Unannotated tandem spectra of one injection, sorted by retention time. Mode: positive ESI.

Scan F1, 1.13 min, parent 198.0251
x=84.966 y=9
x=108.072 y=7
x=109.072 y=8
x=122.936 y=7
x=125.005 y=8
x=137.109 y=11
x=140.991 y=7
x=151.127 y=14
x=156.964 y=16
x=157.033 y=8
x=174.976 y=100
x=176.982 y=24
x=192.982 y=25
x=194.991 y=25

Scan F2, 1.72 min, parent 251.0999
x=78.043 y=4
x=116.069 y=4
x=116.936 y=4
x=134.942 y=4
x=158.928 y=4
x=181.927 y=6
x=182.105 y=4
x=184.928 y=4
x=184.971 y=4
x=186.920 y=4
x=198.928 y=21
x=203.924 y=4
x=216.946 y=12
x=234.952 y=100

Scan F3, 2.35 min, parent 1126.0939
x=146.063 y=8
x=159.096 y=7
x=180.072 y=7
x=188.070 y=81
x=189.074 y=13
x=201.071 y=8
x=205.099 y=100
x=206.101 y=13
x=207.105 y=9
x=628.962 y=6
x=922.014 y=10
x=922.985 y=6
x=929.009 y=6
x=998.390 y=6

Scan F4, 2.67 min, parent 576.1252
x=105.038 y=10
x=192.032 y=13
x=210.045 y=25
x=228.056 y=41
x=236.019 y=23
x=254.033 y=100
x=255.037 y=17
x=272.044 y=49
x=327.097 y=15
x=345.112 y=20
x=371.093 y=8
x=397.070 y=21
x=415.080 y=45
x=416.082 y=9

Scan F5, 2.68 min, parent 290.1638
x=105.038 y=100
x=106.041 y=11
x=120.084 y=15
x=174.022 y=14
x=180.060 y=9
x=192.033 y=28
x=210.044 y=87
x=211.053 y=6
x=218.011 y=6
x=224.045 y=11
x=228.055 y=89
x=236.021 y=6
x=254.033 y=22
x=272.041 y=8

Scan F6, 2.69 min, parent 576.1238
x=105.039 y=11
x=192.037 y=11
x=210.045 y=30
x=218.014 y=12
x=228.056 y=44
x=236.023 y=20
x=254.033 y=100
x=255.039 y=10
x=272.041 y=30
x=327.099 y=15
x=345.112 y=16
x=397.068 y=20
x=415.077 y=35
x=416.075 y=11

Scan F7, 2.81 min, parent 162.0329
x=89.045 y=29
x=105.036 y=6
x=105.065 y=5
x=107.054 y=9
x=115.044 y=8
x=116.054 y=100
x=117.037 y=6
x=117.057 y=29
x=133.054 y=17
x=134.063 y=19
x=143.039 y=24
x=144.046 y=53
x=145.050 y=8
x=146.064 y=17

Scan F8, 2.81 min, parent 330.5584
x=162.056 y=100
x=163.059 y=11
x=164.072 y=8
x=208.060 y=34
x=209.065 y=7
x=220.029 y=7
x=238.036 y=13
x=246.008 y=12
x=254.032 y=10
x=256.048 y=15
x=264.017 y=15
x=282.027 y=65
x=283.031 y=6
x=300.038 y=24

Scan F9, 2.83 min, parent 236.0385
x=116.053 y=12
x=134.061 y=11
x=135.067 y=6
x=144.046 y=19
x=162.057 y=100
x=163.061 y=12
x=164.075 y=10
x=165.076 y=9
x=200.004 y=8
x=202.014 y=8
x=208.059 y=8
x=217.991 y=7
x=220.027 y=8
x=228.054 y=10

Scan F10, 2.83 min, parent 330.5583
x=162.056 y=100
x=163.062 y=5
x=202.019 y=4
x=208.062 y=23
x=210.043 y=6
x=238.039 y=14
x=246.008 y=17
x=254.033 y=12
x=256.049 y=31
x=264.019 y=15
x=282.027 y=71
x=283.030 y=5
x=300.037 y=26
x=301.037 y=4

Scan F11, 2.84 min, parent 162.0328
x=89.044 y=23
x=105.061 y=4
x=106.069 y=5
x=107.047 y=5
x=116.054 y=100
x=117.055 y=15
x=133.054 y=11
x=134.063 y=25
x=135.067 y=5
x=143.035 y=9
x=144.047 y=68
x=145.055 y=15
x=146.064 y=11
x=148.008 y=4

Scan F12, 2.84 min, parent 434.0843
x=148.054 y=3
x=162.057 y=47
x=163.041 y=7
x=190.050 y=7
x=208.060 y=73
x=209.063 y=9
x=230.042 y=100
x=246.009 y=4
x=282.027 y=30
x=283.034 y=3
x=300.037 y=9

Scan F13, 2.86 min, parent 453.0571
x=162.057 y=30
x=163.058 y=8
x=202.018 y=7
x=208.058 y=5
x=228.055 y=6
x=238.038 y=22
x=246.006 y=22
x=254.035 y=9
x=256.047 y=41
x=257.054 y=5
x=264.019 y=30
x=282.028 y=100
x=283.033 y=10
x=300.036 y=19

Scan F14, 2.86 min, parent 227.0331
x=116.052 y=4
x=134.063 y=20
x=144.046 y=20
x=162.057 y=100
x=163.061 y=9
x=174.023 y=6
x=174.980 y=8
x=184.973 y=11
x=200.004 y=4
x=202.015 y=6
x=208.027 y=7
x=210.044 y=16
x=218.013 y=6
x=220.030 y=4

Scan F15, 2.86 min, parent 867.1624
x=208.058 y=6
x=230.044 y=3
x=452.979 y=4
x=453.057 y=100
x=454.059 y=10
x=455.066 y=5
x=471.071 y=29
x=472.059 y=5
x=660.128 y=3

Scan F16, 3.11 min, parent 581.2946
x=120.084 y=15
x=189.088 y=13
x=202.083 y=38
x=245.125 y=11
x=261.161 y=22
x=273.115 y=100
x=274.122 y=12
x=371.701 y=9
x=375.174 y=14
x=376.152 y=9
x=392.189 y=12
x=421.186 y=9
x=492.134 y=9
x=579.290 y=13

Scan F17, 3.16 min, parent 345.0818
x=128.073 y=8
x=130.073 y=9
x=146.061 y=8
x=155.117 y=7
x=160.077 y=5
x=162.057 y=15
x=163.063 y=8
x=183.092 y=6
x=184.037 y=100
x=185.041 y=17
x=241.133 y=7
x=254.042 y=8
x=258.021 y=7
x=284.019 y=8

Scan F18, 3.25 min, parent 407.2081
x=86.102 y=21
x=116.074 y=19
x=120.083 y=82
x=121.086 y=19
x=129.107 y=33
x=130.089 y=51
x=136.077 y=100
x=147.115 y=69
x=201.126 y=32
x=202.086 y=19
x=246.123 y=33
x=247.109 y=55
x=294.182 y=37
x=403.157 y=30

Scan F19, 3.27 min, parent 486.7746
x=86.101 y=16
x=157.134 y=100
x=175.118 y=10
x=185.129 y=28
x=201.124 y=23
x=206.118 y=30
x=229.120 y=26
x=276.205 y=10
x=277.198 y=13
x=286.155 y=16
x=294.215 y=19
x=300.155 y=39
x=442.268 y=18
x=461.244 y=34

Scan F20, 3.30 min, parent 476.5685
x=86.102 y=15
x=110.074 y=25
x=120.084 y=88
x=121.089 y=15
x=157.134 y=100
x=175.119 y=18
x=185.129 y=57
x=185.167 y=18
x=219.149 y=98
x=247.141 y=44
x=341.099 y=16
x=351.085 y=15
x=392.180 y=14
x=417.218 y=22

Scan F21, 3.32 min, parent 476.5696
x=86.101 y=24
x=110.075 y=18
x=120.083 y=66
x=136.078 y=13
x=157.136 y=96
x=158.142 y=12
x=175.120 y=28
x=185.131 y=54
x=185.165 y=13
x=219.149 y=100
x=220.155 y=19
x=247.144 y=37
x=303.181 y=15
x=417.217 y=33

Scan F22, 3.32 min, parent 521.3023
x=157.099 y=42
x=157.137 y=60
x=169.132 y=33
x=175.121 y=15
x=185.094 y=23
x=185.130 y=100
x=197.127 y=16
x=215.138 y=15
x=246.156 y=22
x=247.144 y=12
x=266.153 y=14
x=272.161 y=20
x=429.246 y=12
x=473.281 y=15

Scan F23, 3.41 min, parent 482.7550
x=86.101 y=18
x=120.086 y=9
x=136.077 y=10
x=175.116 y=13
x=187.145 y=100
x=188.147 y=16
x=199.179 y=8
x=200.139 y=10
x=215.139 y=71
x=216.141 y=9
x=229.156 y=10
x=328.222 y=8
x=338.183 y=9
x=425.209 y=25

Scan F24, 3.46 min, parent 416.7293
x=86.103 y=31
x=130.090 y=21
x=131.086 y=25
x=147.115 y=60
x=159.082 y=71
x=160.099 y=20
x=187.117 y=20
x=201.087 y=29
x=288.117 y=100
x=289.119 y=19
x=298.151 y=25
x=333.193 y=77
x=334.193 y=22
x=401.194 y=20

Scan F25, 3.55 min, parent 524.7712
x=120.084 y=18
x=129.104 y=100
x=157.100 y=60
x=175.119 y=31
x=200.146 y=18
x=201.124 y=18
x=226.084 y=29
x=229.122 y=19
x=233.164 y=21
x=341.107 y=27
x=359.115 y=19
x=395.153 y=17
x=435.271 y=40
x=436.278 y=25

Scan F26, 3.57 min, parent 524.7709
x=86.098 y=19
x=102.059 y=16
x=120.084 y=12
x=129.105 y=100
x=141.108 y=10
x=157.099 y=26
x=175.117 y=41
x=201.126 y=15
x=210.086 y=12
x=229.149 y=11
x=271.176 y=12
x=375.036 y=10
x=435.265 y=45
x=440.165 y=10

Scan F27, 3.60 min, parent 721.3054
x=183.115 y=13
x=187.146 y=29
x=201.124 y=100
x=211.112 y=14
x=215.132 y=15
x=221.083 y=10
x=229.117 y=40
x=230.127 y=14
x=312.152 y=23
x=329.185 y=17
x=330.163 y=30
x=379.239 y=11
x=397.238 y=13
x=425.236 y=22

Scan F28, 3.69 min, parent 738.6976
x=84.051 y=24
x=86.103 y=42
x=218.149 y=28
x=243.133 y=35
x=305.182 y=61
x=389.698 y=33
x=420.208 y=100
x=421.209 y=27
x=439.232 y=69
x=439.729 y=28
x=495.771 y=38
x=519.267 y=55
x=560.299 y=28
x=666.342 y=62

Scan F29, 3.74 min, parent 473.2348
x=114.106 y=42
x=120.084 y=23
x=131.131 y=21
x=187.144 y=38
x=215.140 y=14
x=255.101 y=63
x=256.102 y=15
x=297.111 y=100
x=298.114 y=20
x=315.123 y=54
x=316.126 y=18
x=325.107 y=18
x=414.186 y=19
x=473.235 y=99

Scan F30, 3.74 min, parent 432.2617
x=86.102 y=19
x=136.079 y=100
x=137.087 y=20
x=147.116 y=26
x=187.108 y=31
x=213.162 y=19
x=215.103 y=62
x=216.122 y=57
x=249.159 y=63
x=260.194 y=32
x=279.095 y=41
x=328.186 y=37
x=378.169 y=37
x=430.237 y=18

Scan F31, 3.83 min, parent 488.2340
x=86.099 y=14
x=108.049 y=10
x=120.084 y=11
x=122.064 y=20
x=126.059 y=10
x=138.058 y=33
x=148.042 y=7
x=166.051 y=100
x=167.056 y=8
x=199.182 y=6
x=231.098 y=9
x=295.170 y=8
x=343.080 y=8
x=377.182 y=6

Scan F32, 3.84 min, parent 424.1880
x=120.085 y=13
x=124.078 y=13
x=147.121 y=8
x=151.051 y=11
x=166.097 y=11
x=180.102 y=100
x=181.109 y=9
x=187.080 y=12
x=195.085 y=10
x=237.091 y=9
x=254.064 y=9
x=263.128 y=9
x=317.095 y=8
x=361.164 y=11

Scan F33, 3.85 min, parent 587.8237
x=86.097 y=5
x=136.081 y=7
x=147.113 y=12
x=187.145 y=100
x=188.152 y=14
x=215.140 y=36
x=235.119 y=5
x=260.194 y=12
x=263.143 y=8
x=329.186 y=5
x=344.121 y=8
x=373.279 y=8
x=457.197 y=5
x=504.319 y=7

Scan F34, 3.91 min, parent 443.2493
x=86.102 y=8
x=107.054 y=20
x=130.068 y=8
x=130.122 y=13
x=136.087 y=10
x=137.062 y=31
x=149.063 y=17
x=179.075 y=9
x=206.118 y=100
x=207.122 y=12
x=250.143 y=36
x=267.171 y=12
x=278.176 y=18
x=295.200 y=11

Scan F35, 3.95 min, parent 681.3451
x=104.057 y=17
x=158.100 y=10
x=175.121 y=18
x=203.121 y=100
x=205.118 y=16
x=229.152 y=14
x=231.117 y=59
x=304.156 y=14
x=345.149 y=12
x=417.234 y=25
x=460.190 y=17
x=622.042 y=12
x=661.369 y=27
x=681.345 y=19

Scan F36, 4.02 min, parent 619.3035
x=159.090 y=11
x=218.104 y=32
x=229.153 y=7
x=245.105 y=10
x=263.138 y=82
x=264.137 y=9
x=331.185 y=64
x=332.189 y=11
x=341.171 y=8
x=359.180 y=100
x=360.180 y=13
x=410.202 y=7
x=506.249 y=25
x=507.251 y=7

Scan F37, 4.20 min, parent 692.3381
x=130.068 y=100
x=147.115 y=35
x=159.093 y=99
x=160.097 y=11
x=187.145 y=31
x=235.115 y=13
x=260.196 y=29
x=330.163 y=11
x=345.100 y=11
x=373.280 y=11
x=458.191 y=11
x=504.324 y=14
x=617.401 y=11
x=626.269 y=10

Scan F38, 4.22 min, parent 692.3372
x=130.068 y=92
x=147.114 y=33
x=159.094 y=100
x=160.098 y=16
x=187.087 y=15
x=187.146 y=23
x=215.139 y=17
x=235.120 y=21
x=260.196 y=30
x=330.163 y=14
x=373.281 y=34
x=500.720 y=14
x=504.324 y=16
x=626.268 y=17

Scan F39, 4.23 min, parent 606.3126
x=205.136 y=8
x=206.117 y=100
x=207.121 y=18
x=263.138 y=9
x=277.191 y=58
x=278.182 y=9
x=299.144 y=8
x=359.156 y=15
x=440.253 y=52
x=441.250 y=12
x=442.265 y=8
x=458.262 y=39
x=459.266 y=8
x=606.318 y=19

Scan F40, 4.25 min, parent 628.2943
x=84.050 y=10
x=135.007 y=9
x=136.082 y=12
x=137.073 y=6
x=175.124 y=6
x=180.102 y=6
x=183.108 y=7
x=201.132 y=7
x=203.129 y=6
x=314.167 y=7
x=348.196 y=10
x=440.230 y=7
x=494.190 y=6
x=628.298 y=100

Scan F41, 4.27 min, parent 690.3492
x=120.086 y=8
x=159.094 y=12
x=199.182 y=95
x=200.185 y=17
x=227.176 y=100
x=228.178 y=11
x=304.164 y=18
x=326.243 y=19
x=327.248 y=9
x=383.265 y=19
x=417.246 y=13
x=502.340 y=11
x=530.327 y=17
x=690.346 y=11

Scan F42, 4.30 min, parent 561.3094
x=183.152 y=29
x=185.087 y=10
x=187.146 y=100
x=211.145 y=17
x=215.140 y=44
x=216.144 y=14
x=263.139 y=12
x=269.164 y=11
x=299.159 y=15
x=333.062 y=13
x=340.184 y=11
x=559.261 y=12
x=559.330 y=18
x=561.309 y=23

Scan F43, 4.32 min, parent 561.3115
x=120.084 y=29
x=147.117 y=12
x=175.120 y=12
x=183.150 y=28
x=187.145 y=100
x=188.148 y=11
x=211.145 y=25
x=215.137 y=15
x=263.133 y=22
x=271.167 y=14
x=305.185 y=14
x=333.176 y=16
x=340.186 y=27
x=344.182 y=11

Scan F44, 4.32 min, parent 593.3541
x=187.144 y=38
x=215.136 y=18
x=254.154 y=11
x=276.163 y=9
x=301.108 y=10
x=331.093 y=10
x=333.173 y=10
x=389.234 y=9
x=460.274 y=12
x=554.243 y=100
x=555.258 y=38
x=572.257 y=24
x=573.262 y=18
x=590.316 y=9

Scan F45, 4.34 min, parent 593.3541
x=86.103 y=13
x=142.123 y=15
x=169.134 y=15
x=187.143 y=41
x=197.131 y=10
x=215.139 y=32
x=254.148 y=27
x=258.140 y=11
x=272.164 y=15
x=357.244 y=10
x=554.243 y=100
x=555.251 y=12
x=572.256 y=32
x=573.344 y=11

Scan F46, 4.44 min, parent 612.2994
x=116.076 y=10
x=120.079 y=11
x=134.109 y=6
x=177.055 y=6
x=180.101 y=11
x=210.079 y=9
x=243.130 y=6
x=311.119 y=6
x=324.163 y=6
x=329.058 y=12
x=365.148 y=7
x=366.149 y=8
x=490.233 y=6
x=612.303 y=100

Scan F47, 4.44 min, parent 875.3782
x=139.124 y=4
x=177.052 y=5
x=182.082 y=5
x=235.108 y=5
x=261.128 y=5
x=439.171 y=5
x=514.268 y=4
x=650.290 y=4
x=717.311 y=5
x=735.286 y=5
x=745.241 y=5
x=829.325 y=5
x=873.405 y=4
x=875.383 y=100

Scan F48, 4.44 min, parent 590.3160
x=343.164 y=100
x=344.171 y=76
x=345.174 y=8
x=466.234 y=5
x=467.238 y=4
x=468.247 y=15
x=469.255 y=10

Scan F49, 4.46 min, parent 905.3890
x=169.102 y=2
x=213.121 y=2
x=252.134 y=3
x=257.126 y=2
x=299.169 y=2
x=332.169 y=2
x=339.227 y=3
x=439.200 y=3
x=439.328 y=3
x=458.217 y=3
x=553.409 y=2
x=555.245 y=3
x=903.377 y=3
x=905.392 y=100

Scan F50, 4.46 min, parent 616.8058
x=136.078 y=22
x=171.117 y=16
x=207.114 y=100
x=208.119 y=18
x=235.106 y=92
x=236.104 y=20
x=264.147 y=17
x=334.177 y=25
x=335.180 y=26
x=405.210 y=38
x=490.236 y=18
x=491.232 y=25
x=613.299 y=42
x=614.313 y=39

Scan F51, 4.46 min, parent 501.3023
x=98.100 y=27
x=116.075 y=6
x=132.080 y=14
x=177.054 y=6
x=211.155 y=7
x=217.168 y=42
x=218.173 y=7
x=228.053 y=8
x=245.164 y=100
x=246.169 y=18
x=272.172 y=6
x=273.111 y=6
x=273.157 y=44
x=387.075 y=6

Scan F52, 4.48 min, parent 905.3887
x=86.102 y=11
x=173.093 y=7
x=230.153 y=6
x=261.160 y=9
x=263.142 y=6
x=414.231 y=8
x=467.262 y=7
x=486.267 y=7
x=629.566 y=6
x=760.703 y=7
x=902.399 y=6
x=903.370 y=9
x=903.398 y=12
x=905.398 y=100

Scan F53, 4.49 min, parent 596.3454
x=343.164 y=42
x=344.170 y=100
x=345.175 y=47
x=346.178 y=8
x=468.248 y=12
x=469.253 y=13
x=470.263 y=22
x=471.266 y=7
x=593.331 y=8
x=594.333 y=11

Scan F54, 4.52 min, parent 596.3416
x=285.157 y=5
x=343.163 y=32
x=344.125 y=4
x=344.170 y=100
x=345.176 y=34
x=346.176 y=5
x=468.248 y=14
x=469.255 y=13
x=470.260 y=20
x=471.268 y=6
x=554.249 y=4
x=593.334 y=19
x=594.329 y=10

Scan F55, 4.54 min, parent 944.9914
x=201.132 y=26
x=234.124 y=29
x=324.224 y=30
x=343.157 y=26
x=391.264 y=32
x=421.174 y=26
x=485.239 y=33
x=524.291 y=26
x=669.780 y=29
x=677.205 y=28
x=908.287 y=26
x=941.014 y=45
x=941.391 y=39
x=944.998 y=100

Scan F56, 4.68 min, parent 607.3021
x=120.086 y=10
x=156.136 y=7
x=164.062 y=7
x=180.103 y=100
x=181.110 y=9
x=182.110 y=7
x=185.135 y=9
x=186.103 y=7
x=209.088 y=9
x=250.139 y=7
x=260.090 y=8
x=303.169 y=17
x=313.171 y=15
x=358.152 y=10

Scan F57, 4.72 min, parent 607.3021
x=95.092 y=6
x=125.078 y=7
x=147.118 y=5
x=180.103 y=100
x=213.176 y=6
x=244.140 y=6
x=303.165 y=11
x=304.161 y=8
x=362.192 y=6
x=398.211 y=5
x=431.287 y=6
x=484.239 y=9
x=605.198 y=7
x=607.303 y=12

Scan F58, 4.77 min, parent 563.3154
x=120.081 y=9
x=123.120 y=10
x=130.098 y=7
x=136.930 y=7
x=181.124 y=7
x=199.184 y=8
x=200.035 y=7
x=227.142 y=7
x=279.171 y=8
x=355.259 y=8
x=446.242 y=9
x=495.204 y=7
x=561.279 y=8
x=563.314 y=100

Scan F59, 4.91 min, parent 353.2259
x=85.073 y=11
x=97.108 y=12
x=105.074 y=35
x=120.091 y=13
x=133.106 y=12
x=145.103 y=15
x=159.121 y=11
x=162.054 y=11
x=173.135 y=14
x=200.203 y=100
x=201.167 y=12
x=202.216 y=47
x=269.194 y=14
x=353.221 y=13

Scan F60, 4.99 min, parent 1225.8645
x=355.262 y=12
x=356.263 y=4
x=373.273 y=41
x=374.276 y=9
x=391.282 y=30
x=392.285 y=9
x=409.294 y=14
x=410.294 y=5
x=799.574 y=3
x=817.582 y=100
x=818.585 y=48
x=819.589 y=16

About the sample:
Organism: Mus musculus
Acquired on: maXis 4G
Run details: material: feces; treatment: PLT bile acid gavage; extract: methanol-water (7:3)
Data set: Bile acids gavage experiment
